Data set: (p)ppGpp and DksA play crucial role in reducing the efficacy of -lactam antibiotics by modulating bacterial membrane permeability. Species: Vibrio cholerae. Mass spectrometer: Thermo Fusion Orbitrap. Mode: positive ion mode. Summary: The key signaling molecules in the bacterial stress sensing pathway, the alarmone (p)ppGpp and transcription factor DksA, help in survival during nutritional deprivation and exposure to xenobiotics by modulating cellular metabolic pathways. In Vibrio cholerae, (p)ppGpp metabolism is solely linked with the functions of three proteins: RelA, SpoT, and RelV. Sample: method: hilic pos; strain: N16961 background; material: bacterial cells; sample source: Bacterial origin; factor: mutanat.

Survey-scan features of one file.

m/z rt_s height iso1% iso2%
515.264 68 7.6e4 - -
531.259 68 7.6e4 - -
593.442 68 6.6e4 - -
374.244 68 5.0e4 - -
441.281 68 3.5e4 - -
288.196 68 2.9e4 - -
533.274 70 6.9e4 - -
689.963 70 3.0e4 - -
563.265 72 7.7e4 - -
548.393 72 7.4e4 - -
434.780 72 6.6e4 - -
563.069 72 6.3e4 - -
577.744 72 6.2e4 - -
592.754 72 5.5e4 - -
297.133 72 4.9e4 - -
548.374 72 4.7e4 - -
456.793 72 4.7e4 - -
571.230 72 4.4e4 - -
629.401 72 3.2e4 - -
406.785 73 7.8e4 - -
181.028 73 2.1e4 - -
774.528 75 7.9e4 - -
358.980 75 3.7e4 - -
585.375 79 6.1e4 - -
521.456 79 2.7e4 - -
312.326 80 8.0e4 - -
730.502 80 7.9e4 - -
714.507 80 7.5e4 - -
581.240 80 7.4e4 - -
746.497 80 7.4e4 46 -
354.337 80 7.4e4 - -
702.471 80 6.8e4 - -
494.324 80 6.8e4 - -
686.475 80 6.6e4 - -
344.316 80 6.3e4 - -
676.455 80 5.4e4 - -
734.534 80 5.0e4 - -
898.557 80 4.6e4 - -
457.411 80 4.5e4 - -
307.268 80 4.4e4 - -
260.258 80 4.2e4 - -
674.476 80 3.9e4 - -
535.857 80 3.4e4 - -
650.396 80 3.2e4 - -
228.232 80 2.2e4 - -
872.541 82 7.5e4 67 -
712.489 82 6.3e4 35 -
844.511 82 6.1e4 - -
490.460 82 6.0e4 - -
299.306 82 5.1e4 - -
710.474 82 2.9e4 - -
476.307 82 2.9e4 - -
393.240 84 5.1e4 - -
679.512 84 4.2e4 - -
518.264 84 3.9e4 - -
428.277 84 2.9e4 - -
437.266 84 2.8e4 - -
511.397 86 7.1e4 34 -
140.002 86 6.9e4 - -
262.238 86 6.7e4 - -
385.317 86 3.8e4 - -
475.326 86 2.5e4 - -
792.596 86 1.4e4 - -
625.484 86 1.3e4 - -
181.028 87 5.5e4 - -
202.217 87 5.1e4 - -
233.079 87 4.6e4 - -
136.062 87 3.9e4 - -
249.157 87 3.2e4 - -
362.241 87 3.1e4 - -
357.286 87 3.0e4 24 -
272.233 87 3.0e4 - -
146.081 87 2.7e4 - -
277.105 87 2.4e4 - -
498.401 87 1.7e4 - -
122.925 87 1.6e4 - -
299.198 87 1.5e4 - -
330.250 87 1.1e4 - -
283.175 87 1.0e4 - -
143.118 87 8.8e3 - -
310.153 87 7.8e3 - -
158.843 87 7.1e3 - -
449.349 89 6.3e4 32 -
195.123 89 5.3e4 12 -
768.538 89 5.1e4 - -
164.093 89 4.1e4 - -
234.917 89 3.1e4 - -
239.149 89 2.7e4 - -
398.241 89 2.4e4 - -
789.467 89 2.2e4 - -
138.938 89 2.1e4 - -
218.943 89 1.5e4 - -
138.091 89 1.4e4 - -
272.197 89 1.3e4 - -
766.559 89 1.1e4 67 -
120.966 89 9.6e3 - -
470.579 89 9.5e3 - -
289.141 89 9.4e3 - -
417.217 89 9.0e3 - -
200.023 89 6.8e3 - -
296.135 91 3.5e4 - -
336.691 91 3.1e4 - -
189.052 91 2.8e4 - -
114.894 91 2.7e4 - -
174.160 91 2.6e4 - -
231.099 91 2.1e4 - -
159.113 91 1.7e4 - -
320.717 91 1.6e4 - -
202.107 91 1.5e4 - -
537.260 91 1.3e4 - -
410.623 91 1.3e4 - -
194.118 91 1.2e4 - -
173.128 91 1.2e4 - -
164.935 91 1.2e4 - -
484.556 91 1.1e4 - -
197.069 91 1.0e4 - -
797.413 91 9.5e3 - -
231.170 91 8.8e3 - -
381.217 91 7.1e3 - -
213.847 91 6.9e3 - -
505.184 91 6.7e3 - -
184.144 91 6.5e3 - -
414.618 91 6.4e3 - -
865.703 91 6.0e3 - -
496.421 91 5.9e3 - -
262.758 93 3.0e4 - -
124.052 93 2.7e4 - -
792.434 93 2.6e4 - -
750.445 93 2.0e4 - -
840.351 93 1.7e4 62 -
394.649 93 1.3e4 - -
460.269 93 1.2e4 - -
738.505 93 1.0e4 - -
134.081 93 9.7e3 - -
318.720 93 9.6e3 - -
776.460 93 9.1e3 - -
287.780 93 8.6e3 - -
100.112 93 8.5e3 - -
150.113 93 8.5e3 - -
119.060 93 8.2e3 - -
363.710 93 8.0e3 - -
202.180 93 7.7e3 - -
838.335 93 7.7e3 - -
748.429 93 7.6e3 - -
361.712 93 6.8e3 - -
704.450 93 6.7e3 - -
220.902 93 6.4e3 - -
289.777 93 5.7e3 - -
116.071 93 5.6e3 - -
255.243 93 4.7e3 - -
766.419 95 5.5e4 44 -
260.761 95 2.9e4 - -
313.214 95 2.6e4 - -
334.693 95 2.1e4 - -
338.688 95 1.9e4 - -
113.107 95 1.6e4 - -
151.097 95 1.5e4 - -
468.582 95 1.4e4 - -
264.755 95 1.4e4 - -
412.621 95 1.3e4 - -
246.784 95 1.2e4 - -
139.915 95 1.1e4 - -
694.530 95 1.1e4 - -
396.647 95 1.1e4 - -
756.495 95 1.0e4 52 -
824.378 95 9.7e3 51 -
663.454 95 9.4e3 - -
486.553 95 9.4e3 - -
322.714 95 9.1e3 - -
914.284 95 7.1e3 - -
392.652 95 6.8e3 - -
192.159 96 7.8e4 14 -
114.893 96 6.5e4 - -
69.045 96 1.9e4 - -
353.222 96 1.9e4 24 -
186.828 96 1.6e4 - -
130.159 96 1.6e4 - -
299.208 96 1.5e4 - -
271.131 96 1.4e4 - -
724.429 96 1.3e4 - -
244.787 96 1.2e4 - -
279.111 96 1.1e4 - -
188.825 96 9.8e3 - -
730.478 96 7.8e3 - -
318.191 96 7.7e3 - -
430.244 96 6.1e3 - -
359.984 96 5.5e3 - -
247.094 98 4.0e4 - -
740.403 98 3.5e4 41 -
769.541 98 3.1e4 - -
819.711 98 1.7e4 - -
815.717 98 1.7e4 - -
371.316 98 1.2e4 - -
96.922 98 1.2e4 - -
840.640 98 1.1e4 - -
842.348 98 1.1e4 - -
821.708 98 1.0e4 - -
866.367 98 9.7e3 88 -
116.891 98 9.7e3 - -
523.601 98 7.9e3 - -
420.319 98 7.9e3 - -
111.055 98 6.2e3 - -
142.086 98 4.7e3 - -
777.852 100 5.4e4 - -
775.855 100 5.2e4 - -
773.858 100 3.7e4 - -
122.081 100 3.4e4 - -
796.784 100 3.3e4 - -
484.254 100 2.9e4 31 -
798.782 100 2.6e4 - -
241.155 100 2.5e4 - -
817.714 100 2.3e4 - -
771.861 100 2.0e4 - -
738.952 100 2.0e4 - -
800.779 100 1.7e4 - -
301.114 100 1.4e4 - -
297.058 100 1.3e4 - -
781.847 100 1.0e4 - -
814.336 100 9.3e3 - -
297.240 100 6.9e3 - -
758.221 100 6.2e3 - -
337.314 100 6.0e3 - -
537.166 100 5.6e3 - -
480.281 100 5.3e3 - -
756.923 102 7.7e4 - -
752.929 102 7.6e4 - -
758.920 102 4.8e4 - -
750.931 102 3.9e4 - -
760.917 102 2.2e4 - -
572.990 102 1.8e4 - -
872.541 102 1.5e4 - -
573.988 102 1.5e4 - -
736.955 102 1.4e4 - -
205.064 102 1.3e4 - -
490.265 102 1.1e4 - -
744.460 102 6.7e3 - -
818.359 102 5.7e3 - -
215.125 102 5.3e3 - -
192.175 102 4.5e3 - -
894.004 103 7.7e3 - -
452.322 103 6.1e3 - -
265.196 105 2.7e4 25 -
394.283 105 1.8e4 - -
534.291 105 7.2e3 - -
448.254 105 6.8e3 - -
896.002 105 6.0e3 - -
846.526 105 5.2e3 - -
251.150 107 1.5e4 - -
680.994 107 8.6e3 - -
415.977 107 5.8e3 - -
252.181 107 5.1e3 - -
168.066 109 6.8e4 9 -
150.055 109 1.9e4 - -
284.331 109 1.6e4 - -
158.081 109 1.5e4 - -
571.991 109 9.6e3 - -
356.255 109 8.4e3 - -
421.272 109 7.3e3 - -
94.032 109 6.7e3 - -
90.055 109 6.4e3 - -
71.086 109 6.0e3 - -
176.092 111 2.3e4 - -
256.300 111 1.2e4 - -
364.261 111 1.1e4 - -
625.993 111 7.4e3 - -
154.086 111 6.5e3 - -
464.986 111 4.9e3 - -
202.180 111 4.8e3 - -
231.043 111 4.5e3 - -
358.980 112 7.0e4 - -
372.244 112 3.0e4 - -
721.534 112 2.2e4 - -
170.081 112 1.9e4 - -
314.342 112 1.2e4 - -
758.222 112 6.7e3 - -
739.988 114 7.0e4 - -
362.759 114 3.3e4 37 -
741.984 114 2.9e4 - -
720.019 114 1.9e4 - -
362.974 114 1.7e4 - -
358.228 114 1.4e4 - -
272.186 114 1.2e4 - -
616.527 114 9.5e3 - -
148.097 114 7.3e3 - -
678.997 114 7.2e3 - -
238.228 114 6.3e3 - -
170.096 114 5.9e3 - -
276.254 114 5.1e3 - -
360.977 116 4.3e4 - -
718.022 116 2.5e4 - -
714.030 116 1.2e4 - -
722.016 116 9.8e3 - -
413.980 116 8.2e3 - -
469.339 116 5.2e3 - -
564.522 118 3.9e4 - -
881.543 118 1.6e4 - -
108.993 118 1.3e4 - -
303.979 118 1.3e4 - -
243.170 118 7.5e3 - -
220.218 118 7.4e3 - -
258.181 118 7.2e3 - -
431.016 118 6.5e3 - -
728.005 119 3.8e4 - -
724.530 119 2.6e4 - -
161.092 119 1.5e4 - -
211.119 119 9.0e3 - -
264.108 119 7.9e3 - -
305.976 121 2.2e4 - -
246.097 121 1.4e4 - -
617.525 121 1.1e4 - -
197.973 121 8.7e3 - -
567.518 121 8.5e3 - -
519.987 121 8.0e3 - -
216.159 121 7.4e3 - -
290.003 121 7.3e3 - -
668.052 121 6.0e3 - -
716.026 123 2.0e4 - -
560.528 123 1.8e4 - -
411.983 123 9.4e3 - -
482.324 123 8.4e3 - -
144.066 123 8.3e3 - -
256.238 123 6.8e3 - -
991.543 123 6.1e3 - -
682.991 123 4.9e3 - -
480.309 125 5.9e4 26 -
883.540 125 3.2e4 86 64
121.040 125 6.5e3 - -
192.175 125 6.4e3 - -
130.086 126 2.9e4 - -
356.983 126 1.9e4 - -
244.227 126 7.8e3 - -
614.530 126 7.1e3 - -
334.303 126 6.1e3 - -
252.973 126 5.8e3 - -
562.525 128 5.0e4 - -
563.524 128 4.7e4 - -
722.533 128 2.9e4 - -
91.967 128 1.3e4 - -
927.078 128 9.1e3 - -
426.262 128 9.1e3 - -
727.526 128 8.6e3 - -
174.185 128 8.0e3 - -
739.569 128 7.5e3 - -
716.136 128 6.7e3 - -
604.563 128 6.1e3 - -
710.010 128 5.5e3 - -
990.545 128 4.5e3 - -
452.277 130 7.4e4 23 -
221.170 130 1.5e4 - -
429.019 130 9.3e3 - -
888.532 130 8.5e3 - -
457.517 130 7.9e3 - -
584.356 130 5.8e3 - -
81.045 130 4.8e3 - -
504.049 130 4.7e3 - -
434.313 132 3.1e4 - -
307.973 132 1.6e4 - -
517.989 132 9.4e3 - -
738.987 132 8.5e3 - -
607.559 132 7.2e3 - -
376.015 132 6.5e3 - -
309.971 132 5.8e3 - -
251.205 132 5.7e3 - -
420.319 132 5.1e3 - -
178.041 132 4.8e3 - -
498.058 134 2.5e4 - -
193.108 134 1.2e4 - -
235.119 134 1.2e4 - -
618.524 134 9.3e3 - -
348.515 134 9.0e3 - -
615.528 134 8.7e3 - -
143.082 134 7.5e3 - -
521.984 134 7.3e3 - -
377.014 134 7.0e3 - -
743.982 134 6.9e3 - -
128.071 134 6.2e3 - -
728.523 134 5.0e3 - -
628.383 134 4.9e3 - -
280.162 134 4.7e3 - -
561.526 135 3.2e4 - -
980.080 135 2.7e4 - -
886.536 135 1.8e4 - -
579.561 135 1.0e4 - -
482.022 135 8.1e3 - -
792.574 135 7.1e3 - -
605.563 135 6.6e3 - -
402.517 135 6.4e3 - -
827.061 135 5.4e3 - -
366.549 137 4.8e4 - -
981.079 137 2.7e4 - -
311.549 137 2.6e4 - -
218.175 137 1.4e4 - -
722.052 137 1.3e4 - -
199.169 137 4.5e3 - -
983.076 139 2.1e4 - -
882.542 139 2.0e4 - -
985.073 139 9.4e3 49 -
870.579 139 8.7e3 - -
608.558 139 8.0e3 - -
577.563 139 6.8e3 - -
